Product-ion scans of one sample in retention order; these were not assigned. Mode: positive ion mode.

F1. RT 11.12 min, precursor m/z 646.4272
Ion m/z & intensity \\
207.139 & 10 \\
216.097 & 10 \\
223.094 & 17 \\
234.148 & 26 \\
235.131 & 7 \\
256.138 & 15 \\
274.145 & 7 \\
280.142 & 9 \\
302.135 & 10 \\
320.145 & 11 \\
362.158 & 9 \\
472.268 & 10 \\
474.283 & 15 \\
477.261 & 7 \\
584.395 & 13 \\
586.406 & 10 \\
644.412 & 82 \\
646.429 & 100 \\

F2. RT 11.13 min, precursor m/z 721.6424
Ion m/z & intensity \\
116.071 & 14 \\
181.080 & 7 \\
265.253 & 7 \\
277.152 & 8 \\
295.179 & 6 \\
336.329 & 8 \\
346.173 & 11 \\
352.279 & 8 \\
368.265 & 8 \\
380.313 & 35 \\
381.318 & 11 \\
411.339 & 7 \\
439.384 & 5 \\
551.374 & 8 \\
663.482 & 11 \\
718.627 & 12 \\
719.456 & 9 \\
721.642 & 100 \\

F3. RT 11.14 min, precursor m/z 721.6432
Ion m/z & intensity \\
114.059 & 9 \\
153.140 & 8 \\
265.253 & 9 \\
328.149 & 11 \\
379.243 & 8 \\
379.303 & 7 \\
380.313 & 66 \\
381.318 & 13 \\
439.389 & 9 \\
551.362 & 8 \\
652.313 & 8 \\
663.496 & 8 \\
664.506 & 10 \\
705.547 & 8 \\
719.435 & 14 \\
719.489 & 21 \\
719.626 & 14 \\
721.645 & 100 \\

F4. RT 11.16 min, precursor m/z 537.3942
Ion m/z & intensity \\
133.067 & 4 \\
151.074 & 8 \\
179.111 & 5 \\
181.122 & 13 \\
197.086 & 6 \\
202.125 & 4 \\
208.131 & 5 \\
234.112 & 4 \\
236.130 & 9 \\
254.137 & 4 \\
294.139 & 5 \\
366.259 & 6 \\
367.273 & 4 \\
491.207 & 4 \\
534.489 & 5 \\
535.264 & 6 \\
535.401 & 4 \\
537.395 & 100 \\

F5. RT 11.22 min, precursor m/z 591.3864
Ion m/z & intensity \\
177.089 & 100 \\
178.091 & 25 \\
193.119 & 43 \\
207.098 & 13 \\
223.132 & 23 \\
253.143 & 13 \\
265.178 & 13 \\
295.188 & 57 \\
325.200 & 12 \\
337.235 & 18 \\
341.231 & 15 \\
367.244 & 21 \\
383.270 & 21 \\
413.287 & 54 \\
414.288 & 24 \\
455.334 & 27 \\
485.344 & 21 \\
591.388 & 45 \\

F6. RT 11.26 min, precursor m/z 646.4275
Ion m/z & intensity \\
177.091 & 15 \\
193.123 & 6 \\
205.086 & 11 \\
216.139 & 10 \\
234.145 & 9 \\
235.133 & 6 \\
244.132 & 9 \\
262.142 & 11 \\
280.155 & 12 \\
305.172 & 9 \\
474.277 & 16 \\
475.283 & 8 \\
526.389 & 6 \\
586.407 & 16 \\
587.402 & 7 \\
643.458 & 6 \\
644.411 & 21 \\
646.428 & 100 \\

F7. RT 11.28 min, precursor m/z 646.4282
Ion m/z & intensity \\
177.087 & 13 \\
189.129 & 8 \\
216.139 & 5 \\
234.151 & 6 \\
235.131 & 6 \\
244.130 & 7 \\
262.141 & 8 \\
278.139 & 6 \\
280.155 & 8 \\
341.224 & 7 \\
413.286 & 6 \\
474.285 & 9 \\
526.388 & 7 \\
559.270 & 8 \\
586.406 & 13 \\
633.304 & 6 \\
644.416 & 13 \\
646.428 & 100 \\

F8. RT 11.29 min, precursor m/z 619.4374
Ion m/z & intensity \\
177.089 & 100 \\
178.089 & 9 \\
193.121 & 24 \\
207.098 & 11 \\
223.132 & 30 \\
253.142 & 12 \\
265.178 & 17 \\
295.188 & 50 \\
325.196 & 20 \\
337.235 & 12 \\
341.231 & 15 \\
367.244 & 9 \\
383.277 & 10 \\
413.284 & 38 \\
414.289 & 9 \\
443.292 & 9 \\
455.336 & 13 \\
485.345 & 19 \\

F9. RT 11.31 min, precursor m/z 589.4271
Ion m/z & intensity \\
177.088 & 100 \\
178.092 & 14 \\
193.119 & 32 \\
207.097 & 8 \\
223.130 & 16 \\
253.141 & 12 \\
265.175 & 10 \\
295.189 & 29 \\
296.194 & 8 \\
325.196 & 7 \\
337.234 & 13 \\
341.230 & 12 \\
367.246 & 21 \\
413.287 & 35 \\
414.289 & 12 \\
443.297 & 7 \\
455.332 & 15 \\
485.344 & 17 \\

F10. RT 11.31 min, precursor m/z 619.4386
Ion m/z & intensity \\
177.089 & 100 \\
178.089 & 13 \\
193.118 & 24 \\
207.099 & 13 \\
223.130 & 31 \\
253.140 & 12 \\
265.177 & 11 \\
295.189 & 34 \\
325.198 & 20 \\
338.250 & 8 \\
341.230 & 17 \\
367.246 & 13 \\
413.285 & 32 \\
414.290 & 9 \\
443.296 & 16 \\
455.335 & 15 \\
485.345 & 22 \\
619.440 & 9 \\

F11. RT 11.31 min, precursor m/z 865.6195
Ion m/z & intensity \\
159.117 & 5 \\
161.117 & 5 \\
171.065 & 10 \\
187.152 & 5 \\
236.152 & 5 \\
292.199 & 5 \\
472.342 & 5 \\
474.360 & 5 \\
475.354 & 6 \\
477.317 & 51 \\
478.319 & 17 \\
479.327 & 8 \\
560.385 & 7 \\
861.676 & 6 \\
862.427 & 5 \\
863.412 & 6 \\
863.548 & 7 \\
865.617 & 100 \\

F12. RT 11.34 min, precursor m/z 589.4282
Ion m/z & intensity \\
177.088 & 100 \\
178.087 & 13 \\
193.121 & 30 \\
207.098 & 14 \\
223.132 & 20 \\
253.141 & 21 \\
269.178 & 12 \\
295.190 & 30 \\
325.201 & 16 \\
341.225 & 13 \\
367.241 & 24 \\
409.294 & 14 \\
413.287 & 39 \\
414.288 & 11 \\
443.299 & 11 \\
455.334 & 13 \\
485.348 & 13 \\
587.416 & 13 \\

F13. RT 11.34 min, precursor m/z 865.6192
Ion m/z & intensity \\
137.131 & 5 \\
189.088 & 5 \\
305.174 & 6 \\
362.229 & 5 \\
365.185 & 7 \\
413.265 & 16 \\
415.356 & 5 \\
472.340 & 12 \\
474.354 & 100 \\
475.358 & 38 \\
477.319 & 82 \\
477.386 & 14 \\
478.325 & 27 \\
478.396 & 10 \\
479.338 & 11 \\
621.429 & 5 \\
668.901 & 5 \\
865.623 & 41 \\

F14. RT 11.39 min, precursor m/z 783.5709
Ion m/z & intensity \\
189.018 & 5 \\
301.141 & 11 \\
391.282 & 45 \\
392.286 & 12 \\
393.297 & 100 \\
394.301 & 29 \\
413.266 & 87 \\
414.270 & 29 \\
415.271 & 7 \\

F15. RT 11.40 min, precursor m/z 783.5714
Ion m/z & intensity \\
189.015 & 4 \\
301.143 & 19 \\
302.145 & 5 \\
391.281 & 70 \\
392.286 & 21 \\
393.297 & 55 \\
394.299 & 15 \\
413.266 & 100 \\
414.269 & 36 \\

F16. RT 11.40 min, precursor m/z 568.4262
Ion m/z & intensity \\
105.070 & 11 \\
109.100 & 12 \\
133.101 & 14 \\
143.083 & 19 \\
145.101 & 20 \\
149.132 & 12 \\
157.101 & 25 \\
159.118 & 11 \\
169.099 & 17 \\
171.112 & 11 \\
173.133 & 23 \\
174.133 & 11 \\
175.147 & 14 \\
209.133 & 23 \\
237.164 & 12 \\
265.194 & 11 \\
476.362 & 49 \\
568.429 & 100 \\

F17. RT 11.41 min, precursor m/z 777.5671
Ion m/z & intensity \\
184.075 & 5 \\
244.164 & 5 \\
301.141 & 9 \\
311.259 & 12 \\
391.283 & 74 \\
392.287 & 9 \\
413.267 & 100 \\
414.269 & 17 \\
613.484 & 4 \\
777.568 & 35 \\

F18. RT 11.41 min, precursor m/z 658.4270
Ion m/z & intensity \\
145.074 & 8 \\
147.077 & 8 \\
228.135 & 9 \\
230.133 & 7 \\
246.147 & 23 \\
247.142 & 10 \\
256.138 & 10 \\
274.139 & 7 \\
292.153 & 25 \\
381.273 & 7 \\
427.272 & 10 \\
486.280 & 7 \\
487.290 & 10 \\
546.305 & 13 \\
547.313 & 10 \\
598.404 & 17 \\
599.423 & 12 \\
658.428 & 100 \\

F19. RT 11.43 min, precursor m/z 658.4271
Ion m/z & intensity \\
223.137 & 4 \\
228.139 & 9 \\
246.150 & 12 \\
256.133 & 7 \\
274.142 & 25 \\
292.154 & 10 \\
293.160 & 6 \\
310.164 & 5 \\
374.149 & 5 \\
426.262 & 7 \\
486.283 & 11 \\
487.293 & 4 \\
547.315 & 5 \\
598.410 & 14 \\
599.413 & 7 \\
655.353 & 4 \\
656.493 & 4 \\
658.429 & 100 \\

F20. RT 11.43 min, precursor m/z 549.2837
Ion m/z & intensity \\
133.102 & 4 \\
145.103 & 5 \\
174.132 & 4 \\
175.147 & 4 \\
220.134 & 4 \\
248.131 & 7 \\
266.138 & 4 \\
267.212 & 4 \\
433.205 & 4 \\
434.242 & 5 \\
435.254 & 12 \\
436.258 & 7 \\
447.222 & 6 \\
489.337 & 4 \\
521.294 & 8 \\
522.302 & 12 \\
547.272 & 7 \\
549.286 & 100 \\

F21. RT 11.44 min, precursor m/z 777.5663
Ion m/z & intensity \\
189.017 & 5 \\
301.140 & 16 \\
391.282 & 71 \\
392.285 & 17 \\
413.266 & 100 \\
414.270 & 15 \\
777.571 & 13 \\

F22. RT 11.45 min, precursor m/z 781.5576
Ion m/z & intensity \\
301.142 & 11 \\
391.282 & 76 \\
392.284 & 17 \\
413.267 & 100 \\
414.269 & 20 \\
415.272 & 7 \\

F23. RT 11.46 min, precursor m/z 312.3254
Ion m/z & intensity \\
119.088 & 4 \\
130.126 & 8 \\
136.127 & 5 \\
172.172 & 4 \\
181.084 & 4 \\
246.234 & 7 \\
264.243 & 10 \\
265.249 & 3 \\
310.281 & 6 \\
310.309 & 4 \\
312.326 & 100 \\

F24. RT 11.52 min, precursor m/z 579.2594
Ion m/z & intensity \\
253.131 & 7 \\
420.223 & 11 \\
421.230 & 10 \\
422.241 & 7 \\
467.266 & 8 \\
488.214 & 10 \\
492.201 & 11 \\
503.241 & 30 \\
504.247 & 20 \\
505.250 & 8 \\
507.270 & 8 \\
535.267 & 24 \\
536.268 & 10 \\
537.271 & 8 \\
551.274 & 9 \\
552.279 & 6 \\
577.374 & 12 \\
579.259 & 100 \\

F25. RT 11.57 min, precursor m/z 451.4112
Ion m/z & intensity \\
128.156 & 7 \\
177.089 & 16 \\
207.094 & 7 \\
409.755 & 8 \\
413.263 & 9 \\
415.345 & 5 \\
449.247 & 7 \\
451.411 & 100 \\

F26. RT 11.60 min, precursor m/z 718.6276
Ion m/z & intensity \\
116.069 & 24 \\
133.086 & 10 \\
336.327 & 12 \\
367.213 & 16 \\
380.314 & 60 \\
381.317 & 20 \\
411.374 & 10 \\
439.391 & 16 \\
599.460 & 11 \\
670.486 & 20 \\
699.570 & 12 \\
700.607 & 10 \\
715.452 & 11 \\
715.494 & 15 \\
715.552 & 17 \\
716.566 & 23 \\
716.617 & 11 \\
718.637 & 100 \\

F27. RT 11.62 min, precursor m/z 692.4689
Ion m/z & intensity \\
228.082 & 17 \\
264.269 & 39 \\
265.252 & 28 \\
282.276 & 85 \\
283.285 & 15 \\
300.288 & 44 \\
408.206 & 14 \\
520.322 & 14 \\
580.342 & 16 \\
632.447 & 18 \\
633.447 & 21 \\
660.622 & 23 \\
678.637 & 73 \\
679.644 & 20 \\
689.507 & 44 \\
690.458 & 15 \\
690.510 & 27 \\
692.469 & 100 \\

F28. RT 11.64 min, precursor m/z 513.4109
Ion m/z & intensity \\
121.101 & 4 \\
143.019 & 4 \\
166.098 & 4 \\
413.266 & 2 \\
437.226 & 2 \\
453.808 & 4 \\
499.406 & 3 \\
510.500 & 3 \\
511.266 & 6 \\
511.361 & 17 \\
513.412 & 100 \\

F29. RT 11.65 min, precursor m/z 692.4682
Ion m/z & intensity \\
238.149 & 14 \\
246.096 & 11 \\
264.270 & 28 \\
265.257 & 23 \\
270.279 & 12 \\
282.280 & 97 \\
283.281 & 16 \\
300.287 & 25 \\
450.280 & 15 \\
580.341 & 17 \\
632.450 & 27 \\
633.455 & 11 \\
660.625 & 20 \\
678.636 & 43 \\
679.641 & 13 \\
689.519 & 12 \\
690.456 & 15 \\
692.471 & 100 \\

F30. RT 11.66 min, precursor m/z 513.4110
Ion m/z & intensity \\
122.101 & 3 \\
137.138 & 1 \\
139.036 & 2 \\
303.824 & 2 \\
413.257 & 1 \\
510.483 & 4 \\
511.360 & 24 \\
511.501 & 4 \\
513.412 & 100 \\

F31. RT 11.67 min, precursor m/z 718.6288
Ion m/z & intensity \\
116.069 & 25 \\
186.133 & 11 \\
191.107 & 11 \\
352.286 & 14 \\
380.315 & 69 \\
381.317 & 31 \\
420.307 & 13 \\
433.233 & 16 \\
439.390 & 18 \\
490.315 & 11 \\
553.266 & 11 \\
606.307 & 19 \\
659.425 & 12 \\
715.231 & 13 \\
715.495 & 13 \\
716.472 & 11 \\
716.562 & 43 \\
718.630 & 100 \\

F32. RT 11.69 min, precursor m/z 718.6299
Ion m/z & intensity \\
116.072 & 8 \\
211.062 & 10 \\
265.250 & 11 \\
337.168 & 9 \\
352.284 & 12 \\
380.315 & 40 \\
381.321 & 11 \\
411.357 & 9 \\
433.226 & 10 \\
573.400 & 15 \\
663.448 & 8 \\
663.490 & 15 \\
699.548 & 9 \\
715.475 & 15 \\
716.210 & 10 \\
716.562 & 23 \\
716.701 & 9 \\
718.632 & 100 \\

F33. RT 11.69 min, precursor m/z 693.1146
Ion m/z & intensity \\
97.083 & 9 \\
252.271 & 26 \\
264.268 & 39 \\
265.257 & 33 \\
270.279 & 9 \\
282.279 & 100 \\
283.284 & 19 \\
300.290 & 39 \\
420.388 & 8 \\
660.623 & 33 \\
661.632 & 11 \\
678.638 & 83 \\
679.641 & 18 \\
690.520 & 9 \\
691.433 & 12 \\
691.466 & 19 \\
691.558 & 8 \\
693.117 & 59 \\

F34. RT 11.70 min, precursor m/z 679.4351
Ion m/z & intensity \\
207.105 & 6 \\
233.077 & 6 \\
235.102 & 5 \\
237.076 & 5 \\
239.089 & 5 \\
279.088 & 10 \\
297.101 & 11 \\
405.130 & 5 \\
477.311 & 6 \\
505.279 & 6 \\
507.289 & 5 \\
577.456 & 4 \\
617.397 & 7 \\
677.424 & 38 \\
677.498 & 100 \\
677.576 & 8 \\
677.862 & 4 \\
679.437 & 17 \\

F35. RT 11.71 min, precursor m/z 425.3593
Ion m/z & intensity \\
95.082 & 4 \\
100.080 & 2 \\
131.987 & 3 \\
153.093 & 3 \\
168.095 & 4 \\
169.116 & 4 \\
193.100 & 3 \\
237.146 & 3 \\
239.176 & 4 \\
256.150 & 3 \\
409.406 & 9 \\
422.357 & 2 \\
423.177 & 2 \\
423.212 & 5 \\
423.349 & 3 \\
425.361 & 100 \\

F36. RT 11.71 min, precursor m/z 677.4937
Ion m/z & intensity \\
115.082 & 4 \\
187.076 & 3 \\
207.098 & 5 \\
233.078 & 6 \\
235.095 & 8 \\
237.078 & 5 \\
239.092 & 4 \\
261.082 & 7 \\
279.086 & 10 \\
280.092 & 4 \\
297.091 & 6 \\
338.347 & 5 \\
505.271 & 3 \\
507.293 & 5 \\
674.188 & 3 \\
674.454 & 4 \\
675.475 & 8 \\
677.497 & 100 \\

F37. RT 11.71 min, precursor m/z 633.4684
Ion m/z & intensity \\
171.063 & 4 \\
203.118 & 4 \\
269.155 & 3 \\
461.230 & 3 \\
507.332 & 6 \\
516.253 & 4 \\
533.254 & 8 \\
561.268 & 3 \\
575.294 & 6 \\
576.310 & 5 \\
577.455 & 12 \\
593.274 & 3 \\
630.426 & 4 \\
631.440 & 9 \\
633.471 & 100 \\

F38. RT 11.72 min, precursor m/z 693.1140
Ion m/z & intensity \\
129.101 & 9 \\
252.267 & 22 \\
264.266 & 38 \\
265.256 & 13 \\
270.279 & 14 \\
282.280 & 100 \\
283.286 & 17 \\
300.288 & 50 \\
301.292 & 21 \\
438.383 & 9 \\
642.620 & 11 \\
660.630 & 15 \\
678.637 & 67 \\
679.634 & 22 \\
690.452 & 11 \\
691.463 & 11 \\
691.583 & 10 \\
693.118 & 64 \\

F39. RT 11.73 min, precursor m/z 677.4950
Ion m/z & intensity \\
186.086 & 4 \\
193.088 & 4 \\
205.090 & 3 \\
233.083 & 3 \\
237.074 & 3 \\
239.090 & 6 \\
251.092 & 4 \\
261.076 & 6 \\
279.080 & 4 \\
284.296 & 3 \\
297.100 & 3 \\
506.282 & 3 \\
618.407 & 3 \\
620.408 & 3 \\
673.539 & 3 \\
674.461 & 6 \\
675.200 & 3 \\
677.496 & 100 \\

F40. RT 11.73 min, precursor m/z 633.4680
Ion m/z & intensity \\
131.084 & 4 \\
183.106 & 4 \\
223.144 & 3 \\
230.117 & 3 \\
241.155 & 4 \\
271.151 & 5 \\
353.204 & 3 \\
520.284 & 4 \\
561.285 & 3 \\
562.284 & 4 \\
576.304 & 3 \\
577.456 & 7 \\
617.445 & 3 \\
630.485 & 3 \\
630.545 & 3 \\
631.465 & 10 \\
631.527 & 5 \\
633.470 & 100 \\

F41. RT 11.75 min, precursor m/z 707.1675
Ion m/z & intensity \\
223.065 & 10 \\
225.045 & 6 \\
281.052 & 7 \\
282.278 & 7 \\
285.012 & 6 \\
299.062 & 8 \\
343.016 & 7 \\
355.068 & 9 \\
356.074 & 10 \\
357.071 & 6 \\
359.029 & 7 \\
361.026 & 7 \\
371.099 & 9 \\
372.103 & 9 \\
373.098 & 11 \\
431.088 & 7 \\
447.118 & 8 \\
707.169 & 100 \\

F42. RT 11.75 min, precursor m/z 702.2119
Ion m/z & intensity \\
223.063 & 41 \\
225.044 & 22 \\
281.053 & 29 \\
285.010 & 29 \\
297.083 & 22 \\
299.062 & 44 \\
341.023 & 18 \\
355.070 & 52 \\
356.070 & 25 \\
359.029 & 23 \\
360.031 & 17 \\
371.103 & 100 \\
372.102 & 39 \\
373.099 & 34 \\
429.088 & 30 \\
445.120 & 59 \\
446.121 & 31 \\
447.118 & 17 \\

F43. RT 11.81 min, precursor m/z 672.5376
Ion m/z & intensity \\
149.043 & 37 \\
225.044 & 21 \\
226.042 & 26 \\
239.095 & 27 \\
299.062 & 19 \\
301.058 & 19 \\
343.013 & 23 \\
356.068 & 19 \\
357.067 & 42 \\
359.027 & 23 \\
360.034 & 40 \\
361.026 & 26 \\
429.092 & 70 \\
430.089 & 28 \\
431.087 & 100 \\
432.085 & 69 \\
433.087 & 36 \\
672.536 & 25 \\

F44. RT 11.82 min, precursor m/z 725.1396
Ion m/z & intensity \\
339.288 & 10 \\
352.285 & 8 \\
371.101 & 12 \\
380.315 & 20 \\
381.318 & 9 \\
439.384 & 13 \\
530.502 & 11 \\
721.521 & 91 \\
721.647 & 24 \\
722.453 & 7 \\
722.522 & 100 \\
722.646 & 29 \\
723.145 & 51 \\
723.252 & 10 \\
723.459 & 8 \\
723.529 & 30 \\
723.635 & 23 \\
725.140 & 46 \\

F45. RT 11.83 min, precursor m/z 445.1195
Ion m/z & intensity \\
147.063 & 15 \\
149.046 & 39 \\
167.061 & 22 \\
223.068 & 12 \\
225.045 & 27 \\
341.022 & 38 \\
342.014 & 22 \\
359.028 & 100 \\
360.033 & 21 \\
361.027 & 23 \\
426.400 & 11 \\
429.088 & 74 \\
430.091 & 41 \\
431.089 & 27 \\
433.075 & 11 \\
442.299 & 20 \\
443.302 & 33 \\
445.115 & 13 \\

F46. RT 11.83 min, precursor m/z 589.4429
Ion m/z & intensity \\
177.088 & 2 \\
186.088 & 2 \\
211.059 & 2 \\
213.075 & 7 \\
215.085 & 2 \\
243.118 & 2 \\
337.160 & 5 \\
443.331 & 2 \\
461.234 & 3 \\
463.309 & 3 \\
467.338 & 2 \\
479.260 & 3 \\
481.276 & 2 \\
503.243 & 10 \\
547.271 & 2 \\
549.286 & 7 \\
587.406 & 5 \\
589.445 & 100 \\

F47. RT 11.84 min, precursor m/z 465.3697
Ion m/z & intensity \\
127.006 & 5 \\
149.047 & 7 \\
180.107 & 4 \\
207.030 & 4 \\
208.835 & 4 \\
223.065 & 6 \\
281.051 & 4 \\
283.029 & 6 \\
297.082 & 5 \\
299.064 & 17 \\
300.066 & 5 \\
356.064 & 5 \\
357.063 & 5 \\
372.109 & 5 \\
444.414 & 4 \\
445.345 & 4 \\
449.514 & 5 \\
465.369 & 100 \\

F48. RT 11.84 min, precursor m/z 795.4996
Ion m/z & intensity \\
115.110 & 4 \\
222.072 & 5 \\
233.185 & 7 \\
243.086 & 8 \\
310.245 & 5 \\
343.876 & 4 \\
381.334 & 11 \\
382.337 & 6 \\
491.261 & 9 \\
493.273 & 19 \\
494.280 & 8 \\
496.318 & 5 \\
543.290 & 15 \\
544.300 & 6 \\
545.304 & 5 \\
793.517 & 7 \\
793.659 & 5 \\
795.503 & 100 \\

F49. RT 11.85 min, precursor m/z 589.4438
Ion m/z & intensity \\
111.038 & 2 \\
186.087 & 2 \\
193.053 & 3 \\
213.079 & 7 \\
353.242 & 2 \\
367.139 & 2 \\
399.279 & 2 \\
419.239 & 2 \\
421.258 & 2 \\
463.305 & 2 \\
479.263 & 3 \\
481.278 & 2 \\
503.243 & 2 \\
565.283 & 2 \\
573.478 & 2 \\
586.541 & 2 \\
587.380 & 3 \\
589.445 & 100 \\

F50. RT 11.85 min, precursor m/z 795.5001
Ion m/z & intensity \\
145.109 & 5 \\
175.132 & 7 \\
308.170 & 8 \\
309.255 & 4 \\
381.336 & 6 \\
413.296 & 5 \\
452.237 & 5 \\
491.257 & 12 \\
493.278 & 11 \\
494.283 & 6 \\
543.299 & 6 \\
545.313 & 6 \\
792.522 & 7 \\
792.570 & 5 \\
792.615 & 7 \\
793.505 & 7 \\
793.546 & 11 \\
795.500 & 100 \\

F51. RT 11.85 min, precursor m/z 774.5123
Ion m/z & intensity \\
145.102 & 11 \\
189.127 & 10 \\
231.100 & 8 \\
259.099 & 9 \\
277.106 & 11 \\
288.153 & 9 \\
295.119 & 18 \\
306.174 & 18 \\
334.162 & 24 \\
335.175 & 16 \\
351.179 & 8 \\
662.380 & 9 \\
714.489 & 23 \\
715.493 & 11 \\
718.460 & 8 \\
772.500 & 26 \\
772.596 & 10 \\
774.516 & 100 \\

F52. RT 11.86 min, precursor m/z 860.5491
Ion m/z & intensity \\
163.113 & 15 \\
177.089 & 9 \\
295.191 & 9 \\
325.195 & 9 \\
332.184 & 9 \\
333.186 & 11 \\
360.178 & 11 \\
415.178 & 22 \\
441.298 & 100 \\
442.300 & 54 \\
443.309 & 11 \\
471.239 & 16 \\
527.303 & 17 \\
693.364 & 22 \\
694.368 & 11 \\
749.419 & 11 \\
858.535 & 18 \\
860.548 & 56 \\

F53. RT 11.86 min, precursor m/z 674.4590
Ion m/z & intensity \\
121.064 & 17 \\
133.085 & 15 \\
233.082 & 16 \\
287.144 & 15 \\
294.139 & 18 \\
295.137 & 19 \\
331.180 & 20 \\
335.222 & 32 \\
336.222 & 30 \\
361.236 & 26 \\
392.290 & 18 \\
421.258 & 36 \\
507.089 & 16 \\
529.371 & 22 \\
671.471 & 16 \\
672.456 & 23 \\
672.542 & 33 \\
674.462 & 100 \\

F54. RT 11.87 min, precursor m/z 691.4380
Ion m/z & intensity \\
205.086 & 17 \\
233.081 & 11 \\
251.093 & 31 \\
252.099 & 6 \\
264.271 & 7 \\
269.105 & 8 \\
282.280 & 11 \\
519.295 & 10 \\
520.305 & 6 \\
608.264 & 6 \\
609.269 & 13 \\
631.415 & 11 \\
632.422 & 6 \\
678.637 & 14 \\
688.475 & 8 \\
688.564 & 7 \\
689.471 & 12 \\
691.440 & 100 \\

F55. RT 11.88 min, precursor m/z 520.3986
Ion m/z & intensity \\
116.061 & 6 \\
133.102 & 10 \\
149.098 & 10 \\
149.138 & 6 \\
161.132 & 9 \\
181.117 & 9 \\
188.106 & 7 \\
191.109 & 19 \\
209.118 & 8 \\
232.132 & 10 \\
250.145 & 44 \\
251.146 & 26 \\
271.155 & 14 \\
278.137 & 14 \\
296.149 & 14 \\
397.297 & 6 \\
408.273 & 6 \\
520.399 & 100 \\

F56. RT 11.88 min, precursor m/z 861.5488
Ion m/z & intensity \\
163.112 & 19 \\
415.175 & 67 \\
416.180 & 37 \\
441.297 & 100 \\
442.300 & 33 \\
471.237 & 77 \\
472.239 & 19 \\
527.301 & 69 \\
528.300 & 32 \\
563.225 & 19 \\
564.230 & 17 \\
637.300 & 28 \\
675.354 & 17 \\
693.365 & 55 \\
732.420 & 20 \\
749.430 & 50 \\
750.425 & 29 \\
861.557 & 27 \\

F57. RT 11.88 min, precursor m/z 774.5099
Ion m/z & intensity \\
184.073 & 9 \\
270.151 & 7 \\
288.156 & 12 \\
295.117 & 10 \\
306.169 & 8 \\
311.261 & 17 \\
316.154 & 16 \\
334.167 & 23 \\
406.329 & 8 \\
488.229 & 7 \\
602.373 & 13 \\
661.358 & 10 \\
714.490 & 12 \\
715.499 & 17 \\
717.450 & 8 \\
770.555 & 8 \\
772.494 & 37 \\
774.510 & 100 \\

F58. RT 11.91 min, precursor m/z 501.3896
Ion m/z & intensity \\
109.101 & 8 \\
127.078 & 9 \\
289.135 & 6 \\
499.331 & 6 \\
499.410 & 11 \\
501.391 & 100 \\

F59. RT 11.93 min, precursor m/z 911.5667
Ion m/z & intensity \\
205.124 & 8 \\
259.167 & 12 \\
347.095 & 8 \\
415.176 & 62 \\
471.238 & 44 \\
527.300 & 51 \\
528.307 & 8 \\
563.226 & 13 \\
619.294 & 10 \\
657.346 & 20 \\
658.347 & 10 \\
675.352 & 16 \\
693.366 & 15 \\
731.414 & 10 \\
749.427 & 53 \\
787.479 & 12 \\
805.496 & 17 \\
911.569 & 100 \\

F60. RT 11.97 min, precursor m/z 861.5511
Ion m/z & intensity \\
177.090 & 5 \\
219.174 & 4 \\
314.176 & 5 \\
315.159 & 7 \\
332.187 & 5 \\
360.178 & 5 \\
361.177 & 4 \\
441.298 & 100 \\
442.301 & 29 \\
443.303 & 6 \\
445.378 & 5 \\
471.237 & 7 \\
528.311 & 5 \\
693.355 & 5 \\
694.363 & 7 \\
858.526 & 5 \\
859.539 & 8 \\
861.539 & 17 \\

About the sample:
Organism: Cyanobacteria
Instrument: maXis
Preparation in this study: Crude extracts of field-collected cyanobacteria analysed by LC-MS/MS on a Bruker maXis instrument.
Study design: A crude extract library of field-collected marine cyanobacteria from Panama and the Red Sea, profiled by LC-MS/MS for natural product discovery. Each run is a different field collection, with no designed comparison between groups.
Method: maXis LC-MS/MS
Material: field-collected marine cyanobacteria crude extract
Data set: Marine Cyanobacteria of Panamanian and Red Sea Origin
